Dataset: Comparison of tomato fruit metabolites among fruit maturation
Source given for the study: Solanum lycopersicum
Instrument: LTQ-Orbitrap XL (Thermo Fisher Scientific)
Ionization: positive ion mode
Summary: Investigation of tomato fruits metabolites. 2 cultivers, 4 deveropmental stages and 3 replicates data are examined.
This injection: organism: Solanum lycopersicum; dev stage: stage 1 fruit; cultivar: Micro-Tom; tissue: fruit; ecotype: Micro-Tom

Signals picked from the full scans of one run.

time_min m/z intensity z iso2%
26.23 993.035 4.0e4 2 -
26.36 811.266 3.6e5 1 10
26.36 1033.559 1.1e5 - -
26.38 121.122 6.2e4 - -
26.44 1024.406 3.4e5 1 -
26.44 1024.156 2.4e5 2 -
26.44 1024.907 2.0e5 - -
26.44 1023.905 1.1e5 - -
26.44 1364.872 5.6e4 3 -
26.50 532.293 8.5e4 2 -
26.50 1046.553 7.7e4 1 -
26.50 590.405 7.5e4 1 -
26.50 1098.570 4.9e4 1 -
26.53 388.175 1.1e5 1 -
26.53 231.106 4.8e4 - -
26.53 679.166 3.9e4 - -
26.53 595.384 3.9e4 - -
26.55 696.192 1.4e5 1 -
26.55 216.196 1.0e5 - -
26.58 1348.675 6.2e4 1 -
26.58 713.447 6.1e4 - -
26.58 680.841 4.5e4 - -
26.61 875.500 4.6e4 1 -
26.64 569.294 6.2e4 2 -
26.64 915.459 5.3e4 1 -
26.70 748.302 1.2e5 1 -
26.70 275.200 6.6e4 - -
26.73 523.254 1.3e5 1 -
26.76 235.184 4.3e4 - -
26.79 235.174 4.0e4 - -
26.88 548.394 4.2e5 1 -
26.88 899.464 1.3e5 1 -
26.88 511.288 1.0e5 2 -
26.88 111.616 4.4e4 - -
26.93 887.500 3.0e5 1 16
26.93 1216.632 2.4e5 1 24
26.93 582.276 1.2e5 1 -
26.93 1049.553 6.3e4 1 -
26.93 131.289 6.1e4 - -
26.93 619.280 4.7e4 2 -
26.93 603.280 4.5e4 2 -
26.96 618.260 4.8e4 - -
27.05 740.458 1.3e5 1 -
27.05 1119.726 1.2e5 - -
27.11 823.340 6.9e4 1 -
27.14 562.304 5.5e4 2 -
27.14 1106.575 4.1e4 1 -
27.16 650.426 6.6e4 1 -
27.19 1102.699 1.2e5 - -
27.22 1118.723 1.9e5 - -
27.24 430.368 1.3e5 1 -
27.24 547.317 6.1e4 2 -
27.24 595.384 3.9e4 1 -
27.27 116.508 5.4e4 - -
27.27 524.788 4.9e4 2 -
27.27 1230.612 4.9e4 1 -
27.42 807.345 4.8e4 1 -
27.42 992.141 4.5e4 - -
27.42 787.307 4.0e4 - -
27.42 541.281 3.9e4 - -
27.46 992.391 4.0e4 1 -
27.52 476.228 1.2e5 1 -
27.58 523.254 8.6e4 1 -
27.58 596.328 5.5e4 1 -
27.62 541.264 6.9e4 - -
27.62 558.291 6.3e4 1 -
27.62 275.201 4.9e4 - -
27.65 608.268 7.0e4 - -
27.65 545.944 4.7e4 - -
27.71 1079.564 5.9e4 1 -
27.74 775.448 3.8e5 1 10
27.77 420.223 8.9e4 1 -
27.77 1010.151 6.8e4 2 -
27.77 235.184 6.5e4 - -
27.81 594.400 3.6e5 1 6
27.81 1050.548 2.4e5 1 16
27.81 534.291 1.8e5 2 -
27.81 542.260 9.5e4 1 -
27.81 1009.900 7.3e4 2 -
27.81 432.347 5.2e4 - -
27.81 940.548 4.6e4 1 -
27.84 1018.558 1.9e5 1 18
27.84 518.296 1.5e5 2 -
27.87 362.735 5.2e4 2 -
27.90 171.149 1.6e5 - -
27.90 1084.591 1.3e5 1 16
27.90 1067.565 8.3e4 1 20
27.90 428.756 4.2e4 2 -
27.93 790.459 7.7e4 1 -
27.93 431.316 4.1e4 1 -
27.96 389.290 3.8e4 - -
28.09 940.548 4.5e4 1 -
28.12 273.084 1.5e5 1 -
28.12 273.098 5.1e4 2 -
28.14 273.081 3.4e5 1 76
28.14 273.068 2.0e5 1 -
28.14 273.065 1.2e5 1 -
28.14 273.058 7.9e4 1 -
28.14 357.028 7.8e4 1 -
28.14 341.051 5.0e4 - -
28.14 343.039 3.9e4 - -
28.17 569.102 3.4e5 1 5
28.17 368.021 3.3e5 1 9
28.17 598.056 2.3e5 1 5
28.17 153.018 1.7e5 1 -
28.17 371.993 7.4e4 - -
28.17 205.028 3.9e4 - -
28.19 147.044 1.2e5 - -
28.19 273.061 1.1e5 1 -
28.19 273.085 7.2e4 - -
28.19 358.066 6.8e4 - -
28.19 398.055 4.5e4 - -
28.22 273.091 8.9e4 - -
28.22 273.104 4.9e4 - -
28.22 273.043 4.9e4 - -
28.22 197.042 4.4e4 - -
28.22 273.046 3.9e4 - -
28.24 602.310 3.8e5 1 -
28.24 273.063 1.0e5 - -
28.30 504.280 7.6e4 1 -
28.35 586.249 8.5e4 1 -
28.35 1123.678 4.9e4 1 -
28.38 1084.590 5.4e4 1 -
28.52 1086.606 1.8e5 1 19
28.52 1069.579 1.4e5 1 21
28.56 214.180 1.6e5 1 -
28.62 318.191 4.0e4 - -
28.68 547.299 4.5e4 2 -
28.68 235.186 4.0e4 - -
28.68 235.175 3.8e4 - -
28.81 526.795 7.9e4 - -
28.88 201.008 1.7e5 - -
28.88 391.284 1.0e5 - -
29.07 345.264 4.8e4 - -
29.10 235.176 5.9e4 - -
29.43 255.159 3.8e4 - -
29.46 586.249 5.2e4 1 -
29.46 151.097 4.6e4 - -
29.49 441.205 4.8e4 1 -
29.63 244.191 4.3e5 1 -
29.63 226.180 2.4e5 1 -
29.63 800.495 5.3e4 1 -
30.02 602.311 1.1e5 1 -
30.29 195.088 2.5e5 - -
30.36 1120.729 5.3e4 - -
30.39 235.175 4.1e4 - -
30.42 199.075 4.3e4 - -
30.45 155.107 4.9e4 - -
30.45 181.065 4.6e4 - -
30.58 199.133 5.2e4 - -
30.58 181.122 4.6e4 - -
30.62 602.310 4.0e4 - -
30.68 774.464 6.6e4 1 -
30.68 235.184 5.7e4 - -
30.68 235.175 4.4e4 - -
30.85 235.176 4.6e4 - -
31.02 266.233 9.8e4 1 -
31.05 173.154 6.2e4 - -
31.12 294.264 4.9e4 - -
31.21 661.287 5.0e4 1 -
31.31 820.433 4.6e4 1 -
31.31 235.176 4.6e4 - -
31.44 158.003 1.9e5 - -
31.47 818.914 1.9e5 - -
31.52 121.471 1.6e5 - -
31.55 381.035 1.1e5 - -
31.55 834.909 5.3e4 - -
31.60 874.791 1.1e5 1 -
31.60 874.992 8.5e4 - -
31.60 874.591 8.4e4 1 -
31.60 1093.178 6.2e4 2 -
31.60 882.581 5.6e4 - -
31.60 879.584 4.9e4 - -
31.60 878.984 4.3e4 - -
31.60 1093.299 4.2e4 2 -
31.60 189.738 4.2e4 - -
31.60 577.699 4.0e4 - -
31.60 327.274 4.0e4 - -
31.62 121.555 2.5e5 - -
31.62 121.582 9.9e4 - -
31.62 885.575 8.2e4 1 -
31.62 882.381 6.7e4 1 -
31.62 1098.978 6.2e4 2 -
31.62 879.383 6.1e4 1 -
31.62 882.981 4.9e4 1 -
31.62 879.984 4.8e4 - -
31.62 604.326 4.5e4 - -
31.62 327.270 4.4e4 - -
31.62 198.667 3.9e4 - -
31.65 121.527 4.3e5 - -
31.65 377.041 3.4e5 1 -
31.65 121.416 2.0e5 - -
31.65 1106.466 1.0e5 2 -
31.65 875.193 8.8e4 - -
31.65 885.375 7.7e4 1 -
31.65 885.975 7.3e4 - -
31.65 885.174 5.9e4 1 -
31.65 1103.977 5.8e4 2 -
31.65 882.781 5.7e4 1 -
31.65 1103.225 5.7e4 1 44
31.65 882.180 5.3e4 1 43
31.65 1104.728 5.1e4 - -
31.65 223.064 4.0e4 - -
31.65 189.742 4.0e4 - -
31.67 1456.646 1.4e5 3 -
31.67 834.407 7.2e4 - -
31.67 327.279 6.9e4 - -
31.67 875.393 6.5e4 - -
31.67 189.736 6.4e4 - -
31.67 1106.215 5.5e4 2 -
31.67 1102.473 4.9e4 2 -
31.67 874.390 4.8e4 - -
31.67 198.676 4.6e4 - -
31.67 1098.729 4.6e4 2 -
31.67 626.279 4.4e4 - -
31.67 879.784 4.2e4 - -
31.67 1089.232 4.1e4 2 -
31.70 195.088 2.4e5 - -
31.70 1135.764 7.0e4 2 -
31.70 885.775 5.9e4 - -
31.70 850.129 4.2e4 3 -
31.72 600.295 7.4e4 1 -
31.75 819.415 9.1e4 - -
31.75 1135.514 5.2e4 2 -
31.80 235.175 3.9e4 - -
31.88 256.082 6.8e4 1 -
31.91 124.015 6.9e4 - -
31.93 1107.242 3.5e5 2 -
31.93 1107.993 3.3e5 1 -
31.93 1106.991 1.8e5 - -
31.96 195.088 2.1e5 - -
32.14 818.412 2.3e5 - -
32.14 811.919 1.0e5 - -
32.17 541.281 3.8e4 - -
32.22 195.088 2.2e5 - -
32.37 753.406 5.2e4 1 -
32.52 195.088 2.3e5 - -
32.52 1164.035 6.3e4 2 -
32.52 819.916 4.4e4 - -
32.52 198.681 4.2e4 - -
32.52 1192.546 4.1e4 1 -
32.55 1192.295 4.0e4 2 -
32.58 177.034 5.0e4 - -
32.61 534.937 4.9e4 - -
32.61 931.830 4.0e4 - -
32.71 235.175 4.5e4 - -
32.95 195.088 2.2e5 - -
32.98 211.169 4.2e4 - -
33.01 273.254 4.4e4 - -
33.13 123.080 7.8e4 - -
33.24 415.320 4.1e4 - -
33.51 625.255 3.8e4 1 -
33.71 235.176 6.1e4 - -
33.81 195.088 2.2e5 - -
34.04 235.184 5.6e4 - -
34.07 235.176 8.1e4 - -
34.14 579.389 2.6e5 1 8
34.53 240.196 4.8e4 - -
34.76 195.088 2.2e5 - -
35.19 195.088 2.1e5 - -
35.39 235.184 5.0e4 - -
35.55 235.177 4.3e4 - -
35.78 195.088 2.1e5 - -
35.78 673.384 8.5e4 1 -
35.78 235.184 4.4e4 - -
35.95 197.060 5.2e4 1 -
35.95 577.373 4.1e4 1 -
36.05 195.088 2.2e5 - -
36.05 235.175 4.2e4 - -
36.28 387.180 2.1e5 1 -
36.28 404.207 1.7e5 1 5
36.28 432.238 1.4e5 1 -
36.28 762.211 5.5e4 1 95
36.51 195.088 2.0e5 - -
36.74 235.177 5.5e4 - -
37.07 235.176 3.8e4 - -
37.17 147.031 1.1e5 - -
37.20 182.985 1.2e5 - -
37.20 125.986 7.0e4 - -
37.24 382.029 6.6e4 - -
37.24 167.013 6.4e4 - -
37.40 214.253 7.6e4 1 -
37.40 235.184 7.0e4 - -
37.76 640.317 1.2e5 1 -
37.86 195.088 2.0e5 - -
38.22 195.088 1.9e5 - -
38.36 254.211 4.3e4 - -
38.39 195.088 1.9e5 - -
38.78 235.175 4.8e4 - -
39.29 235.186 4.5e4 - -
39.36 235.176 5.3e4 - -
39.85 235.176 6.5e4 - -
40.22 247.118 1.8e5 1 -
40.22 181.086 3.8e4 - -
40.25 195.088 2.0e5 - -
40.25 443.233 4.2e4 1 -
40.35 1140.655 4.6e4 - -
40.74 256.227 3.8e4 - -
41.02 432.238 3.4e5 1 5
41.02 790.242 1.0e5 1 82
41.05 415.211 3.6e5 1 3
41.05 460.269 2.1e5 1 -
41.18 213.149 2.1e5 1 -
41.18 181.122 9.2e4 1 -
41.40 235.184 7.3e4 - -
41.40 235.176 6.4e4 - -
41.44 195.088 1.9e5 - -
41.83 443.233 8.9e4 1 -
41.96 195.088 1.9e5 - -
42.19 235.184 6.7e4 - -
42.29 195.088 1.9e5 - -
42.48 518.324 4.0e4 - -
42.61 195.088 1.9e5 - -
42.65 235.176 5.0e4 - -
42.87 122.096 6.6e4 - -
43.14 235.175 5.0e4 - -
43.20 415.211 8.7e4 1 -
43.24 449.253 3.8e4 1 -
43.53 352.321 3.9e4 - -
43.89 435.274 7.6e4 1 -
43.89 478.293 7.2e4 1 -
43.89 302.305 5.7e4 1 -
44.16 520.340 1.2e5 1 -
44.36 200.201 5.2e4 - -
44.39 616.177 1.1e5 1 8
44.69 478.293 1.0e5 1 -
44.72 235.174 3.9e4 - -
44.99 520.340 1.7e5 1 -
45.02 235.175 4.4e4 - -
45.19 195.088 1.6e5 - -
45.29 141.959 9.8e4 - -
45.46 154.990 4.4e4 - -
45.59 1101.696 2.5e5 - -
45.59 237.187 5.1e4 - -
45.62 195.088 1.8e5 - -
45.62 235.175 4.8e4 - -
45.68 235.184 6.4e4 - -
45.85 235.176 4.4e4 - -
45.95 280.263 5.3e4 1 -
46.19 350.305 4.6e4 1 -
46.32 454.293 5.1e4 - -
46.38 235.175 4.8e4 - -
46.64 496.340 1.7e5 1 -
46.64 536.758 4.6e4 2 -
46.71 235.176 6.7e4 - -
46.71 235.184 4.7e4 1 -
46.81 195.088 1.6e5 - -
46.91 251.201 7.7e4 1 -
47.07 102.091 4.0e5 - -
47.07 450.285 3.1e5 1 3
47.20 226.217 1.1e5 1 -
47.30 608.268 1.4e5 - -
47.70 235.184 6.9e4 - -
47.83 235.176 7.4e4 - -
47.86 1102.699 1.6e5 - -
47.96 102.091 4.1e5 - -
47.96 368.316 4.1e4 1 -
47.99 607.265 4.0e5 - -
47.99 1119.726 1.7e5 1 -
48.32 102.091 4.1e5 - -
48.32 1118.723 2.8e5 - -
48.32 1103.703 6.9e4 - -
48.65 235.177 6.2e4 - -
48.79 102.091 3.5e5 - -
49.12 102.091 4.0e5 - -
49.32 235.184 5.9e4 - -
49.42 235.175 4.9e4 - -
49.52 102.091 3.6e5 - -
49.62 102.091 3.2e5 - -
49.86 102.091 3.9e5 - -
49.92 102.091 3.2e5 - -
50.03 102.091 3.7e5 - -
50.19 235.184 7.2e4 - -
50.29 195.088 1.5e5 - -
50.39 102.091 4.1e5 - -
50.63 225.091 5.0e4 1 -
50.73 113.964 5.4e4 - -
50.73 370.332 4.0e4 - -
50.79 235.184 5.5e4 - -
50.83 235.176 6.6e4 - -
51.00 605.249 6.3e4 - -
51.03 247.118 1.7e5 1 -
51.03 682.401 1.7e5 1 9
51.09 235.174 5.3e4 - -
51.13 372.347 5.0e4 1 -
51.36 102.091 3.8e5 - -
51.70 102.091 3.6e5 - -
51.77 235.176 6.3e4 - -
52.13 235.186 5.6e4 - -
52.29 149.023 3.9e4 - -
52.29 279.159 3.8e4 - -
52.55 766.531 4.0e4 1 -
52.59 102.091 3.5e5 - -
52.59 389.112 1.0e5 1 13
52.59 297.082 3.9e4 - -
52.62 722.505 4.9e4 - -
52.72 710.396 4.7e4 1 -
52.76 678.479 5.6e4 1 -
52.79 102.091 3.5e5 - -
52.86 634.452 4.8e4 1 -
